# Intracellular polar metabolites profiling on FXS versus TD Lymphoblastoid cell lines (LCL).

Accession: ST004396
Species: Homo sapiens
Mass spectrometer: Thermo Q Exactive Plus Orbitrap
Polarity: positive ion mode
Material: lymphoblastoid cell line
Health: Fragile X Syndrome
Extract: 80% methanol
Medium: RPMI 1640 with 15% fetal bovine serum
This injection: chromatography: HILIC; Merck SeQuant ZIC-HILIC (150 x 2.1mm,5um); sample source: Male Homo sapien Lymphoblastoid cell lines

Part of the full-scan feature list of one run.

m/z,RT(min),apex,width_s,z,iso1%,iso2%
81.394,1.98,4.1e5,14,-,-,-
449.348,1.98,4.0e5,14,1,27,-
760.584,2.00,1.2e7,23,1,47,-
732.553,2.00,8.5e6,17,1,45,-
415.211,2.00,7.9e6,10,1,26,4
706.538,2.00,5.0e6,17,1,41,11
786.600,2.00,4.7e6,23,1,51,-
413.253,2.00,4.1e6,11,1,24,5
328.211,2.00,3.7e6,9,1,19,-
460.269,2.00,2.5e6,11,1,28,6
718.574,2.00,2.0e6,23,-,-,-
356.243,2.00,1.3e6,9,1,25,-
692.558,2.00,1.2e6,22,1,40,12
746.568,2.00,1.2e6,26,1,54,-
119.086,2.00,7.8e5,11,-,-,-
458.311,2.00,7.4e5,11,1,33,-
720.553,2.00,6.5e5,17,-,-,-
678.506,2.00,6.2e5,14,1,46,-
293.174,2.00,5.2e5,10,-,-,-
279.232,2.00,4.3e5,10,-,-,-
716.558,2.00,4.3e5,16,1,52,-
281.138,2.00,4.1e5,11,-,-,-
796.619,2.00,3.6e5,22,-,-,-
387.180,2.03,1.4e7,10,1,24,3
404.206,2.03,1.1e7,10,1,25,4
432.238,2.03,8.4e6,10,1,26,4
311.185,2.03,3.9e6,7,1,19,-
429.248,2.03,2.3e6,10,1,21,-
105.070,2.03,1.4e6,10,1,8,-
267.122,2.03,1.1e6,10,1,14,-
297.242,2.03,7.6e5,10,1,22,-
446.274,2.03,6.4e5,11,1,24,-
121.065,2.03,5.8e5,10,-,-,-
84.509,2.03,5.5e5,23,-,-,-
283.190,2.03,5.2e5,9,-,-,-
772.584,2.03,4.5e5,22,1,57,-
315.253,2.03,4.1e5,9,-,-,-
430.279,2.03,4.0e5,11,-,-,-
267.195,2.03,3.9e5,10,-,-,-
690.542,2.03,3.6e5,19,1,39,-
744.589,2.05,5.7e5,20,1,59,-
774.599,2.05,5.4e5,26,1,38,-
219.138,2.05,3.5e5,13,-,-,-
734.568,2.08,5.7e6,26,1,44,12
474.306,2.08,5.0e5,13,1,43,-
269.138,2.08,4.6e5,10,-,-,-
243.182,2.08,4.2e5,10,2,28,-
703.574,2.10,3.5e6,19,1,47,26
788.615,2.10,2.9e6,30,1,50,14
762.594,2.10,1.9e6,29,1,30,8
746.605,2.10,1.7e6,26,1,42,-
719.577,2.10,9.3e5,23,-,-,-
328.233,2.10,9.1e5,9,-,-,-
814.630,2.10,4.8e5,24,-,-,-
283.117,2.10,3.7e5,11,-,-,-
240.180,2.12,6.8e7,7,1,11,1
284.206,2.12,5.2e7,9,1,13,2
223.154,2.12,1.3e7,7,1,10,1
144.982,2.12,6.6e6,6,-,-,-
267.180,2.12,4.6e6,7,1,15,-
103.076,2.12,4.5e6,7,1,6,-
228.196,2.12,3.9e6,22,1,14,-
146.980,2.12,3.1e6,6,-,-,-
289.162,2.12,3.1e6,17,1,12,-
331.205,2.12,2.4e6,9,1,21,-
720.589,2.12,2.1e6,27,1,52,13
147.102,2.12,1.8e6,7,1,8,-
301.097,2.12,9.8e5,9,1,20,-
268.212,2.12,9.2e5,10,-,-,-
305.136,2.12,8.3e5,17,-,-,-
123.081,2.12,5.6e5,17,-,-,-
255.159,2.12,3.6e5,11,-,-,-
229.191,2.17,4.9e5,10,-,-,-
496.339,2.20,5.7e5,10,1,31,-
524.371,2.20,5.0e5,12,1,35,-
251.185,2.20,4.5e5,10,-,-,-
520.508,2.22,5.4e5,14,-,-,-
261.110,2.22,4.9e5,16,-,-,-
216.196,2.22,3.8e5,9,-,-,-
270.191,2.24,8.3e5,7,1,10,-
177.127,2.24,6.4e5,9,-,-,-
253.164,2.24,5.7e5,9,-,-,-
748.618,2.24,4.5e5,29,-,-,-
215.128,2.24,4.4e5,9,-,-,-
172.133,2.24,3.6e5,25,-,-,-
309.126,2.27,7.8e6,7,1,16,5
197.117,2.27,1.1e6,7,1,13,-
476.306,2.27,4.6e5,9,1,26,-
248.222,2.27,4.1e5,9,-,-,-
209.138,2.29,1.1e7,7,1,10,-
226.180,2.29,4.3e6,7,1,14,-
244.190,2.29,4.2e6,7,1,14,-
226.165,2.29,3.5e6,7,1,9,-
74.097,2.29,2.7e6,27,-,-,-
88.076,2.29,1.4e6,13,-,-,-
432.280,2.29,6.1e5,9,1,21,-
289.248,2.29,4.7e5,7,-,-,-
245.136,2.32,2.4e6,16,1,10,-
231.120,2.32,4.9e5,7,-,-,-
343.295,2.32,4.0e5,9,1,23,-
388.253,2.34,9.1e5,9,1,17,-
165.112,2.36,4.7e6,7,1,8,-
182.139,2.36,1.6e6,7,-,-,-
344.227,2.36,1.4e6,7,1,17,-
212.164,2.36,1.1e6,7,1,11,-
230.175,2.36,8.0e5,7,-,-,-
370.225,2.36,4.1e5,7,1,28,-
299.149,2.41,2.8e7,6,1,17,2
104.107,2.41,2.2e7,9,-,-,-
135.080,2.41,1.3e7,6,1,9,-
344.206,2.41,1.1e7,10,1,19,3
165.076,2.41,9.1e6,6,1,7,-
316.175,2.41,4.3e6,6,1,17,-
107.086,2.41,2.6e6,6,1,9,-
300.201,2.41,2.2e6,6,1,14,37
129.055,2.41,1.9e6,6,-,-,-
119.086,2.41,1.4e6,7,-,-,-
147.065,2.41,1.2e6,6,-,-,-
283.175,2.41,1.0e6,6,-,-,-
91.055,2.41,9.6e5,7,-,-,-
622.303,2.41,8.9e5,6,-,-,-
111.044,2.41,7.1e5,6,-,-,-
176.107,2.41,6.7e5,7,-,-,-
116.071,2.41,6.2e5,10,-,-,-
83.050,2.41,5.8e5,7,-,-,-
342.336,2.41,5.7e5,12,1,20,-
239.139,2.41,5.5e5,16,1,11,-
281.138,2.41,5.0e5,6,-,-,-
325.145,2.41,4.3e5,6,-,-,-
198.149,2.41,4.0e5,6,-,-,-
321.130,2.44,5.8e6,7,1,17,2
144.982,2.44,4.0e6,7,-,-,-
239.149,2.44,2.8e6,6,1,11,-
337.104,2.44,1.2e6,7,1,18,-
192.159,2.44,1.1e6,6,-,-,-
256.175,2.44,9.9e5,6,-,-,-
528.180,2.44,9.2e5,6,1,30,-
619.272,2.44,7.4e5,6,1,40,-
353.116,2.44,4.3e5,6,-,-,-
195.123,2.51,1.9e6,14,1,10,-
114.092,2.56,1.4e6,14,1,6,-
171.113,2.58,1.7e6,162,-,-,-
198.052,2.63,3.7e5,10,-,-,-
194.081,2.65,1.2e6,25,1,12,-
181.026,2.65,5.7e5,12,-,-,-
146.980,2.70,2.2e6,25,-,-,-
86.097,2.73,1.5e7,25,-,-,-
83.061,2.73,7.6e5,65,-,-,-
360.362,2.73,4.8e5,29,1,25,-
151.096,2.80,8.0e5,17,1,6,-
83.061,2.80,6.6e5,7,-,-,-
332.331,2.82,2.6e6,32,1,23,3
100.112,2.82,6.4e5,26,-,-,-
130.159,2.85,4.5e6,49,-,-,-
362.326,2.85,2.3e6,30,1,23,-
120.102,2.85,1.2e6,19,-,-,-
120.102,3.09,1.3e6,6,-,-,-
86.097,3.11,1.2e7,7,-,-,-
88.076,3.11,1.8e6,54,-,-,-
304.300,3.11,1.5e6,29,1,20,-
202.180,3.14,8.7e5,26,1,13,-
104.107,3.18,3.0e7,14,-,-,-
123.055,3.18,8.8e6,14,1,7,-
86.097,3.21,1.4e7,23,-,-,-
74.097,3.21,3.2e6,56,-,-,-
86.097,3.23,1.1e7,4,-,-,-
130.159,3.23,4.2e6,17,-,-,-
120.102,3.23,1.3e6,20,-,-,-
83.061,3.26,7.6e5,23,-,-,-
178.123,3.28,2.0e6,72,1,12,-
362.290,3.28,1.1e6,26,1,19,3
130.086,3.38,4.4e5,12,-,-,-
90.092,3.43,1.5e6,20,-,-,-
148.097,3.43,4.7e5,26,1,8,-
130.086,3.45,4.6e5,12,1,8,-
120.102,3.50,1.5e6,13,-,-,-
234.077,3.50,6.6e5,88,-,-,-
157.170,3.50,3.9e5,45,-,-,-
104.107,3.55,3.1e7,22,-,-,-
88.076,3.55,1.8e6,64,-,-,-
72.081,3.55,5.2e5,41,-,-,-
102.128,3.55,3.9e5,116,-,-,-
100.112,3.57,7.0e5,49,-,-,-
86.097,3.62,1.4e7,4,1,7,-
83.061,3.62,7.2e5,9,-,-,-
111.092,3.62,6.1e5,6,-,-,-
118.123,3.64,2.6e6,94,-,-,-
134.081,3.64,4.1e5,14,-,-,-
170.081,3.67,3.6e6,7,1,10,-
96.045,3.67,3.8e5,128,-,-,-
104.107,3.72,3.6e7,20,-,-,-
118.086,3.72,4.6e6,69,1,4,-
102.092,3.72,4.0e6,36,1,6,-
120.102,3.72,1.9e6,13,-,-,-
306.264,3.74,4.4e6,25,1,15,2
124.039,3.74,1.7e6,110,-,-,-
90.092,3.74,1.3e6,22,-,-,-
119.061,3.74,5.6e5,81,-,-,-
152.071,3.74,3.9e5,14,1,9,-
95.061,3.74,3.7e5,16,1,9,-
